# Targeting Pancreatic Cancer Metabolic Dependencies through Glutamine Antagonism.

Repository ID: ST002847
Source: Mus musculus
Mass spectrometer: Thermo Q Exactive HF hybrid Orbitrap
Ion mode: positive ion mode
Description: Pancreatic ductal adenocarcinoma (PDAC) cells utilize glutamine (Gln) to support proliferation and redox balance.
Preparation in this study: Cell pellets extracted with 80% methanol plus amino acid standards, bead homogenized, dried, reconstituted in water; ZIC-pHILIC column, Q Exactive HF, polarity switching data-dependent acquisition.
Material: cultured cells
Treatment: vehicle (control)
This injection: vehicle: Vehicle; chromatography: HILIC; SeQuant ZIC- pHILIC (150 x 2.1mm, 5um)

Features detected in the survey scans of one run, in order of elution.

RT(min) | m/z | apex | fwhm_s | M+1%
14.68 | 121.8920 | 9.8e4 | 14 | -
14.68 | 78.0248 | 8.3e4 | 11 | -
14.68 | 121.9359 | 8.1e4 | 8 | -
14.68 | 105.9539 | 7.2e4 | 321 | -
14.68 | 830.8602 | 3.8e4 | 15 | 115
14.70 | 78.0140 | 8.8e4 | 17 | -
14.70 | 104.3585 | 6.5e4 | 14 | -
14.72 | 104.0687 | 1.7e5 | 5 | -
14.72 | 831.0278 | 9.3e4 | 13 | -
14.72 | 78.0261 | 9.0e4 | 5 | -
14.72 | 104.1425 | 6.3e4 | 11 | -
14.72 | 104.4315 | 4.7e4 | 10 | -
14.75 | 78.0133 | 9.6e4 | 10 | -
14.75 | 767.3355 | 4.5e4 | 17 | -
14.75 | 823.5930 | 3.6e4 | 26 | -
14.77 | 104.1177 | 1.6e5 | 27 | -
14.77 | 78.0368 | 8.6e4 | 9 | -
14.77 | 78.0119 | 5.4e4 | 27 | -
14.77 | 78.0348 | 4.1e4 | 15 | -
14.77 | 121.9239 | 4.1e4 | 9 | -
14.77 | 236.0722 | 4.0e4 | 50 | -
14.77 | 121.9084 | 3.9e4 | 17 | -
14.77 | 428.2741 | 3.8e4 | 105 | -
14.77 | 703.5723 | 3.6e4 | 34 | -
14.79 | 121.9379 | 1.5e5 | 24 | -
14.79 | 78.0259 | 1.3e5 | 13 | -
14.79 | 519.1769 | 1.0e5 | 27 | -
14.79 | 156.0766 | 6.8e4 | 33 | -
14.79 | 906.5765 | 5.4e4 | 18 | -
14.79 | 78.0392 | 4.7e4 | 20 | -
14.79 | 831.2789 | 4.7e4 | 23 | -
14.79 | 121.9400 | 4.4e4 | 13 | -
14.79 | 121.8982 | 4.3e4 | 13 | -
14.79 | 121.9423 | 4.1e4 | 16 | -
14.81 | 104.3594 | 1.6e5 | 16 | -
14.81 | 104.3386 | 1.3e5 | 11 | -
14.81 | 78.0023 | 5.4e4 | 14 | -
14.81 | 121.9595 | 5.4e4 | 15 | -
14.81 | 734.5675 | 4.1e4 | 20 | -
14.81 | 355.0726 | 3.8e4 | 11 | -
